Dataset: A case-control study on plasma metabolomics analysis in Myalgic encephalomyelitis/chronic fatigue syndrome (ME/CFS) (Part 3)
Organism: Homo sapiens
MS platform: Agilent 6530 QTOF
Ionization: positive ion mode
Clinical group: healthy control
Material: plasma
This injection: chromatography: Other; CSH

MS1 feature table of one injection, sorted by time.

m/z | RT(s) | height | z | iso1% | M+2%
154.113 | 23 | 2.4e3 | - | - | -
207.125 | 23 | 2.3e3 | - | - | -
350.295 | 24 | 6.6e3 | - | - | -
783.493 | 24 | 2.2e3 | - | - | -
272.147 | 25 | 2.4e3 | - | - | -
390.281 | 25 | 2.4e3 | - | - | -
246.241 | 25 | 2.8e3 | - | - | -
546.915 | 25 | 2.4e3 | - | - | -
230.139 | 26 | 8.4e3 | - | - | -
380.278 | 26 | 3.5e3 | - | - | -
392.287 | 26 | 2.3e3 | - | - | -
350.257 | 26 | 4.7e3 | - | - | -
214.089 | 26 | 4.2e3 | - | - | -
150.112 | 27 | 8.5e3 | - | - | -
258.102 | 27 | 8.0e3 | - | - | -
550.628 | 27 | 8.0e3 | - | - | -
140.070 | 27 | 7.0e3 | - | - | -
138.124 | 27 | 6.1e3 | - | - | -
332.330 | 27 | 5.2e3 | - | - | -
201.168 | 27 | 5.1e3 | - | - | -
127.078 | 27 | 3.4e3 | - | - | -
302.194 | 27 | 3.4e3 | - | - | -
302.141 | 27 | 2.9e3 | - | - | -
304.307 | 27 | 2.8e3 | - | - | -
608.383 | 27 | 2.5e3 | - | - | -
565.946 | 27 | 2.1e3 | - | - | -
261.131 | 27 | 9.1e3 | - | - | -
256.174 | 27 | 8.1e3 | - | - | -
432.277 | 27 | 6.8e3 | - | - | -
134.118 | 27 | 4.7e3 | - | - | -
218.116 | 27 | 4.3e3 | - | - | -
564.355 | 27 | 2.6e3 | - | - | -
561.946 | 27 | 2.4e3 | 1 | 37 | -
175.101 | 27 | 2.3e3 | - | - | -
181.096 | 27 | 2.3e3 | - | - | -
476.306 | 28 | 3.9e3 | - | - | -
520.333 | 28 | 2.5e3 | - | - | -
453.228 | 28 | 9.1e3 | - | - | -
231.128 | 28 | 5.8e3 | - | - | -
146.152 | 28 | 4.2e3 | - | - | -
139.119 | 28 | 3.8e3 | - | - | -
170.122 | 29 | 5.1e3 | - | - | -
298.272 | 29 | 2.5e3 | - | - | -
652.408 | 29 | 2.3e3 | - | - | -
159.107 | 29 | 2.1e3 | - | - | -
277.176 | 29 | 6.9e3 | - | - | -
201.109 | 29 | 6.3e3 | - | - | -
144.174 | 29 | 4.7e3 | - | - | -
183.118 | 29 | 2.6e3 | - | - | -
202.178 | 30 | 7.5e3 | - | - | -
253.238 | 30 | 7.4e3 | - | - | -
125.092 | 30 | 6.3e3 | - | - | -
237.171 | 30 | 6.1e3 | - | - | -
242.123 | 30 | 5.1e3 | - | - | -
167.100 | 30 | 3.7e3 | - | - | -
133.138 | 30 | 2.1e3 | - | - | -
239.150 | 31 | 5.4e3 | - | - | -
221.136 | 31 | 2.9e3 | - | - | -
271.220 | 31 | 2.9e3 | - | - | -
154.120 | 31 | 2.6e3 | - | - | -
416.350 | 31 | 2.3e3 | - | - | -
230.242 | 31 | 2.6e3 | - | - | -
363.219 | 32 | 4.7e3 | - | - | -
214.095 | 32 | 4.1e3 | - | - | -
246.238 | 32 | 3.2e3 | - | - | -
419.315 | 32 | 2.7e3 | - | - | -
235.154 | 32 | 6.6e3 | - | - | -
230.145 | 33 | 8.0e3 | - | - | -
266.172 | 33 | 5.1e3 | - | - | -
214.181 | 33 | 5.6e3 | - | - | -
280.220 | 33 | 2.8e3 | - | - | -
214.092 | 34 | 3.4e3 | - | - | -
380.276 | 34 | 2.3e3 | - | - | -
280.163 | 35 | 6.0e3 | - | - | -
127.083 | 35 | 2.9e3 | - | - | -
229.195 | 36 | 8.7e3 | - | - | -
375.136 | 36 | 5.5e3 | - | - | -
348.126 | 36 | 4.1e3 | - | - | -
315.298 | 36 | 5.7e3 | - | - | -
283.260 | 36 | 4.2e3 | - | - | -
222.116 | 36 | 2.9e3 | - | - | -
367.266 | 36 | 2.9e3 | - | - | -
308.209 | 36 | 2.6e3 | - | - | -
205.188 | 36 | 2.3e3 | - | - | -
432.234 | 36 | 2.3e3 | - | - | -
162.114 | 37 | 2.5e3 | - | - | -
283.179 | 37 | 4.2e3 | - | - | -
212.186 | 37 | 3.0e3 | - | - | -
253.225 | 38 | 2.5e3 | - | - | -
308.205 | 38 | 2.4e3 | - | - | -
139.121 | 39 | 4.4e3 | - | - | -
257.170 | 39 | 3.1e3 | - | - | -
167.112 | 39 | 2.2e3 | - | - | -
125.092 | 39 | 6.7e3 | - | - | -
323.196 | 39 | 6.0e3 | - | - | -
167.013 | 39 | 4.4e3 | - | - | -
214.090 | 39 | 4.0e3 | - | - | -
380.281 | 39 | 2.7e3 | - | - | -
136.071 | 40 | 2.9e3 | - | - | -
299.251 | 40 | 2.2e3 | - | - | -
